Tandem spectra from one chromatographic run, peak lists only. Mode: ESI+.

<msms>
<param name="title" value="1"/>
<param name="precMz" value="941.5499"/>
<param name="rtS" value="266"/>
<moz>136.078 169.136 181.100 183.152 197.131 211.147 231.173 258.112 264.138 275.107 292.133 293.136 310.217 324.233 421.178 422.181 441.314 559.337 615.880 616.381 617.302 730.389 730.963 731.391 731.465 731.966 769.421 787.412 795.486 825.966 826.467 826.968 882.507 883.010 883.510 941.551</moz>
<int>41.9 13.4 29.2 8.5 15.2 13.8 14.6 11.4 8.1 13.1 83.3 11.5 9.1 9.2 63.5 14.1 26.5 7.9 14.1 8.9 14.2 20.9 20.1 8.0 17.3 8.1 8.2 7.8 7.8 18.7 16.1 7.6 14.2 13.9 8.5 100.0</int>
</msms>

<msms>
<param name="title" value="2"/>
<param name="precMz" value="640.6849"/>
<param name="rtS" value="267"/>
<moz>70.067 86.099 119.050 136.078 137.081 147.046 155.091 169.136 181.100 197.134 202.088 230.116 231.172 258.077 258.109 264.139 266.132 275.105 292.134 323.152 421.179 436.238 437.240 493.584 595.337 621.359 640.678</moz>
<int>6.0 10.8 8.3 100.0 14.5 7.3 4.3 9.3 32.0 8.5 4.3 6.1 5.3 5.5 6.6 4.2 4.7 5.8 23.1 5.1 7.4 9.9 4.8 4.7 5.5 7.1 5.0</int>
</msms>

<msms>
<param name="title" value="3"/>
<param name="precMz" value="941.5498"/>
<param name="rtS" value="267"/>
<moz>136.077 169.136 181.100 183.153 197.131 211.146 231.173 258.111 264.138 275.107 292.133 293.136 310.217 324.234 326.176 404.151 421.178 422.181 441.314 518.234 615.880 616.383 617.301 672.422 730.387 730.964 731.393 731.464 787.408 795.483 825.965 826.466 826.963 882.507 883.011 941.550</moz>
<int>56.9 17.5 43.0 11.7 21.1 18.3 21.1 15.1 8.9 18.4 100.0 15.4 12.0 12.3 8.7 9.6 75.8 14.6 32.5 7.8 11.5 7.8 15.9 7.6 21.0 20.4 7.6 18.0 8.9 7.3 16.4 14.8 8.3 13.9 12.8 77.0</int>
</msms>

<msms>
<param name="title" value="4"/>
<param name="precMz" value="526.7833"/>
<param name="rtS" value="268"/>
<moz>70.067 72.083 120.083 121.087 141.104 166.089 169.100 169.138 199.110 200.114 201.127 217.137 218.139 219.151 220.154 227.107 228.109 245.131 246.136 247.147 248.153 265.157 288.175 296.164 298.158 316.169 318.185 326.176 374.177 415.236 443.236 471.231 472.235 473.245 491.259 519.326</moz>
<int>7.6 6.1 100.0 11.5 10.9 30.4 17.8 4.6 22.4 4.6 5.2 55.4 5.7 38.5 4.2 51.3 7.1 33.3 5.9 36.2 6.3 5.7 7.3 5.0 5.0 11.4 12.9 15.5 10.2 7.9 4.7 14.0 4.6 6.2 4.5 4.5</int>
</msms>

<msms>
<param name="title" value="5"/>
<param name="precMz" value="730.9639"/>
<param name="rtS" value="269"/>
<moz>70.068 86.099 169.136 170.140 183.152 197.131 198.134 199.109 211.147 227.106 231.174 296.201 310.216 324.232 326.177 367.240 441.312 461.277 461.780 510.810 511.311 511.812 545.345 559.339 559.839 560.335 583.333 601.883 602.381 615.878 616.383 616.882 672.421 672.922 673.422 730.964</moz>
<int>8.4 13.0 100.0 9.7 12.2 68.6 12.0 5.3 15.8 6.5 16.7 7.0 17.5 5.9 4.4 9.9 16.3 6.9 4.3 27.8 15.0 10.2 4.3 29.1 22.6 4.3 4.9 5.5 5.3 34.7 25.1 13.8 12.1 17.2 7.7 39.7</int>
</msms>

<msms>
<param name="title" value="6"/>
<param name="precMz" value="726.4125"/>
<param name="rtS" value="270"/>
<moz>70.067 86.098 150.059 169.136 170.138 183.152 197.131 198.137 199.109 211.146 227.105 231.174 295.193 296.202 310.217 324.233 326.176 342.185 367.236 395.269 396.272 441.312 455.268 461.276 475.228 476.230 510.811 511.306 559.338 559.834 583.331 584.340 615.879 616.380 672.423 672.923</moz>
<int>7.5 8.4 9.4 100.0 7.3 7.1 90.9 10.7 13.8 10.6 41.4 19.4 7.9 30.2 13.7 12.7 19.8 9.5 9.2 11.1 7.6 7.7 14.5 10.4 16.9 7.9 28.1 8.1 31.9 15.9 20.3 8.8 23.4 18.7 16.6 8.8</int>
</msms>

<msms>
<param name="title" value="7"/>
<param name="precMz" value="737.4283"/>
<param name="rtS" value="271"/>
<moz>70.067 86.098 110.073 132.104 171.078 183.151 184.154 187.109 189.090 211.147 212.150 217.084 218.086 245.189 251.153 316.157 342.243 343.246 364.244 365.200 445.199 461.292 461.741 478.284 510.269 510.771 552.382 553.316 559.242 566.812 607.327 615.339 615.839 616.343 672.332 706.404</moz>
<int>7.4 9.0 13.0 6.7 12.3 82.0 12.2 6.2 15.5 63.8 8.0 48.0 7.7 27.0 16.5 14.0 100.0 22.2 6.6 7.2 7.3 6.2 13.8 7.1 8.3 5.9 8.9 6.5 12.1 9.2 10.8 24.8 20.0 7.0 12.8 8.1</int>
</msms>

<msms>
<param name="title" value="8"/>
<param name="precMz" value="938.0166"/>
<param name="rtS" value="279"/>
<moz>159.094 173.129 183.153 188.074 201.127 205.100 211.148 216.102 242.153 292.133 293.136 300.194 316.156 324.234 329.187 402.185 420.194 452.292 533.281 615.341 615.837 671.879 672.380 728.930 743.420 744.420 792.452 792.952 809.387 835.970 836.474 836.974 837.471 922.478 923.480 938.014</moz>
<int>17.8 18.0 28.3 27.4 23.7 51.5 37.2 30.2 35.5 100.0 17.5 25.0 18.7 25.5 19.6 45.9 62.2 50.7 18.8 48.8 29.0 29.1 31.1 18.1 93.8 37.8 24.7 22.6 28.4 24.0 47.1 24.5 18.0 51.1 29.2 55.8</int>
</msms>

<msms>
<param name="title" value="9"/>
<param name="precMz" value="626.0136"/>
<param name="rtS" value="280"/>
<moz>188.074 540.012 541.020 622.037 623.040 624.041</moz>
<int>4.5 4.7 8.0 19.6 100.0 14.6</int>
</msms>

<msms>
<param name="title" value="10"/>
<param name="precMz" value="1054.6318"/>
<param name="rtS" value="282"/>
<moz>136.077 181.099 183.152 199.182 211.146 227.179 231.174 258.112 292.134 293.135 324.232 390.245 405.219 407.272 421.177 422.180 441.313 518.305 519.301 534.262 619.355 647.349 648.351 730.962 731.464 843.471 882.503 939.050 939.551 940.056 941.050 956.561 957.562 995.589 996.093 1054.635</moz>
<int>29.1 11.6 8.7 24.9 15.8 42.3 9.9 22.9 41.9 8.5 12.2 18.2 11.3 12.6 42.3 9.5 41.1 30.7 11.0 20.5 15.4 70.6 26.7 11.1 8.0 16.0 8.2 13.3 14.8 8.1 8.7 15.0 9.1 9.9 11.3 100.0</int>
</msms>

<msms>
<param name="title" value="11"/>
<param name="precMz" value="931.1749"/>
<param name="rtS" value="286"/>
<moz>86.098 120.081 129.106 136.076 169.137 173.130 197.133 201.126 202.129 217.136 229.158 230.119 245.131 252.140 296.200 298.182 300.196 308.201 340.164 342.187 395.272 409.212 409.250 453.250 455.269 456.276 461.316 463.266 537.309 537.816 583.333 638.359 684.410 828.474 828.974 829.472</moz>
<int>16.5 14.3 23.2 16.5 24.1 32.6 51.5 74.5 13.4 23.6 19.7 12.4 15.5 12.5 44.8 11.7 100.0 14.2 23.8 27.5 35.1 14.0 19.7 15.7 25.1 14.0 17.5 21.1 28.6 14.1 24.9 24.6 15.7 67.5 60.9 25.9</int>
</msms>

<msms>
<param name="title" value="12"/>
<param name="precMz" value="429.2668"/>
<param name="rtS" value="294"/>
<moz>107.088 427.271 429.268</moz>
<int>5.7 30.7 100.0</int>
</msms>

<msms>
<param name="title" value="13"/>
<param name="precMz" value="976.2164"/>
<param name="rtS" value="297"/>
<moz>86.098 136.077 169.136 181.100 182.046 183.152 197.130 211.147 231.173 258.112 263.074 292.133 310.217 339.206 410.247 421.178 441.313 445.219 466.738 473.215 523.279 523.780 601.276 604.812 615.879 670.400 672.311 730.961 731.464 731.962 733.361 733.864 783.482 819.381 932.465 933.469</moz>
<int>39.9 69.3 52.9 25.8 64.2 78.0 44.5 37.3 70.6 39.2 100.0 54.0 28.5 57.9 30.5 42.4 59.3 25.4 22.6 53.7 28.1 22.8 34.9 24.4 30.8 25.7 48.0 39.1 39.3 22.8 36.9 23.9 23.9 44.9 56.2 32.4</int>
</msms>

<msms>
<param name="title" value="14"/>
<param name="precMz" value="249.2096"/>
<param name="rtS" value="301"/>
<moz>173.085 177.025 190.034 194.029 204.051 205.057 206.065 220.082 221.088 222.061 223.063 237.085</moz>
<int>4.7 26.7 14.1 8.2 42.6 77.3 30.5 100.0 64.3 48.0 5.3 9.2</int>
</msms>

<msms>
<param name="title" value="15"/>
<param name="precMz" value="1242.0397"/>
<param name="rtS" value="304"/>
<moz>197.130 231.174 261.128 421.177 441.312 613.811 649.331 649.834 722.865 723.369 730.964 731.466 734.383 734.884 779.407 779.906 807.916 808.421 808.921 864.457 864.960 865.466 898.558 921.002 921.504 922.012 1002.536 1046.535 1067.068 1094.689 1131.086 1131.591 1132.089 1151.710 1152.711 1242.034</moz>
<int>27.7 32.0 34.8 43.7 100.0 31.4 67.9 38.4 41.0 29.7 63.6 55.7 74.7 43.2 38.8 32.7 60.3 53.2 32.9 67.0 64.5 41.0 28.6 63.1 62.8 35.3 27.2 26.9 30.4 44.7 71.5 83.5 62.6 79.5 41.7 38.0</int>
</msms>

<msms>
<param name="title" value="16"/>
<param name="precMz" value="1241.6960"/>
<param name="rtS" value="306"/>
<moz>143.120 211.146 231.173 261.126 421.178 441.313 613.809 615.876 649.333 649.833 722.863 723.363 730.966 731.465 734.383 734.886 779.407 779.908 807.918 808.420 864.461 864.960 865.463 921.004 921.508 922.007 1002.536 1066.564 1094.687 1095.690 1131.089 1131.590 1132.092 1151.710 1152.710 1241.703</moz>
<int>31.5 31.1 29.7 36.6 37.7 100.0 30.1 29.9 56.4 42.7 41.1 32.5 72.9 61.6 66.5 50.4 33.7 40.8 72.0 48.5 94.5 71.3 42.7 67.4 59.3 32.7 29.9 30.1 42.2 29.2 52.5 81.3 50.4 91.1 45.7 58.1</int>
</msms>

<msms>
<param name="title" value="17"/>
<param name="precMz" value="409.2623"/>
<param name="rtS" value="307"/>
<moz>149.016 245.108 249.159 407.245 409.262</moz>
<int>3.1 2.8 2.8 11.3 100.0</int>
</msms>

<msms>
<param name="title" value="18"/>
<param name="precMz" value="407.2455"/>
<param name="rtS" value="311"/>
<moz>145.103 149.018 355.269 405.235 407.246</moz>
<int>16.7 19.2 20.7 21.8 100.0</int>
</msms>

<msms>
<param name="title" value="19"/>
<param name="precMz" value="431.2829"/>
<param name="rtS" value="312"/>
<moz>147.116 159.119 247.176 355.269 356.269 357.278 373.288 411.223 429.262 431.282</moz>
<int>3.0 2.5 1.9 6.8 2.5 3.4 2.2 3.6 5.8 100.0</int>
</msms>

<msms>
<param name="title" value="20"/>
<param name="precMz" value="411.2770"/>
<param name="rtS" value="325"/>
<moz>299.150 309.174 337.209 337.235 409.262 411.277</moz>
<int>1.8 2.1 2.1 2.6 23.3 100.0</int>
</msms>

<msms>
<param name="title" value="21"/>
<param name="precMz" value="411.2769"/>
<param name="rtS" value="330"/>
<moz>149.018 243.094 259.087 281.141 299.151 353.203 354.209 409.260 411.276</moz>
<int>1.0 1.6 1.1 1.1 1.5 1.4 1.3 17.0 100.0</int>
</msms>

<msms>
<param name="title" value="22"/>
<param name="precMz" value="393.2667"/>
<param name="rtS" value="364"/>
<moz>149.024 391.249 393.265</moz>
<int>6.2 18.7 100.0</int>
</msms>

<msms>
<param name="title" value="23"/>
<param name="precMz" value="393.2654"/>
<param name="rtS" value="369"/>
<moz>335.195 353.199 354.199 391.250 393.266</moz>
<int>6.8 3.4 4.0 23.9 100.0</int>
</msms>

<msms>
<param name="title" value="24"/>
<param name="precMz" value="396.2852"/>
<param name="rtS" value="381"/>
<moz>284.191 302.202 311.189 328.180 329.191 394.265 396.284</moz>
<int>31.6 50.2 21.9 42.0 22.2 22.4 100.0</int>
</msms>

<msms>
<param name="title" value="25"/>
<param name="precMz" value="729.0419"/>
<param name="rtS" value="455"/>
<moz>197.123 206.126 243.144 337.207 374.261 374.763 375.267 377.269 378.273</moz>
<int>5.1 8.1 10.6 6.6 30.6 17.0 5.8 100.0 19.4</int>
</msms>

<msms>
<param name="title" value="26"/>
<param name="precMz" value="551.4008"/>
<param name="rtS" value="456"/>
<moz>95.086 131.005 149.013 167.024 197.120 206.125 243.147 263.238 319.196 320.200 337.208 337.278 338.209 355.219 356.224 374.262 374.762 375.264 393.230</moz>
<int>4.8 8.2 12.9 7.5 26.2 17.5 13.9 12.2 8.4 4.1 58.9 4.5 11.2 8.9 4.5 100.0 56.6 14.9 8.3</int>
</msms>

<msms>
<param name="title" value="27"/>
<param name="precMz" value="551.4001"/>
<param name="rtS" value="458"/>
<moz>131.003 149.013 167.023 197.120 206.126 243.144 263.238 319.198 337.207 337.276 338.211 355.218 374.260 374.762 375.265 393.234</moz>
<int>12.1 16.5 7.1 26.7 24.1 10.8 9.0 14.0 58.7 6.5 13.1 10.8 100.0 51.9 14.6 6.1</int>
</msms>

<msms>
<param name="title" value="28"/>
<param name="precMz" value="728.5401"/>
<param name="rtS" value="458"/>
<moz>197.121 206.126 243.145 337.207 374.261 374.763 375.264 377.269 378.272</moz>
<int>5.9 5.6 4.9 8.1 78.6 42.6 12.3 100.0 16.1</int>
</msms>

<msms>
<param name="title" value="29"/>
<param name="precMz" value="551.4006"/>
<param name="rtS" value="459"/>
<moz>95.086 131.002 149.013 167.024 197.120 206.125 243.145 263.239 319.196 337.208 337.276 338.210 355.219 374.261 374.763 375.263 393.234</moz>
<int>5.0 14.4 23.5 13.6 33.8 31.5 16.7 9.9 16.7 86.5 6.7 23.6 13.0 100.0 53.7 11.7 7.4</int>
</msms>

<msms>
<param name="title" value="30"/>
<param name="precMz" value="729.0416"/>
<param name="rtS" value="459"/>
<moz>197.121 206.126 243.145 337.208 374.261 374.762 375.264 377.269 378.273</moz>
<int>4.9 5.0 4.6 7.4 56.0 24.9 7.8 100.0 17.0</int>
</msms>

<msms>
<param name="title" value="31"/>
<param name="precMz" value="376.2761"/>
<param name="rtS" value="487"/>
<moz>112.028 121.104 131.003 149.012 149.134 167.025 207.134 223.050 244.151 247.243 265.256 321.214 322.217 339.225 339.294 340.228 357.233 358.241</moz>
<int>10.3 8.1 17.4 19.6 4.6 6.7 7.0 12.4 6.8 5.3 7.9 23.5 6.7 100.0 8.3 25.2 34.8 7.1</int>
</msms>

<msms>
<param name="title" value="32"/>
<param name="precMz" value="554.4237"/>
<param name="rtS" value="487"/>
<moz>95.085 131.003 149.013 167.022 207.133 223.046 244.152 247.246 321.214 339.222 339.293 340.225 343.215 357.234 358.235 376.277 376.777 377.273 395.253 396.792 414.233 551.640</moz>
<int>7.7 6.6 9.6 4.1 15.4 9.8 29.4 4.4 6.5 53.6 7.8 12.9 4.3 23.7 8.6 100.0 45.7 9.7 5.0 4.4 5.5 8.4</int>
</msms>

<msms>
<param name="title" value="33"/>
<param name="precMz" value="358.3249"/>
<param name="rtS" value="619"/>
<moz>161.099 203.143 205.160 219.174 220.177 273.223 343.300</moz>
<int>4.6 15.4 9.0 100.0 11.5 15.6 6.6</int>
</msms>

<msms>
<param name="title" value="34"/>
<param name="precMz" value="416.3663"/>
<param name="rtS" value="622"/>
<moz>123.081 150.068 151.076 152.079 191.107 416.364</moz>
<int>5.2 21.1 100.0 15.8 22.4 19.0</int>
</msms>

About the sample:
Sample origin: Mus musculus
Acquired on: impact
Method: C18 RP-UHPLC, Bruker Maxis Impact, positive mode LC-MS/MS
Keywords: GNPS, Metabolomics, mus musculus
MassIVE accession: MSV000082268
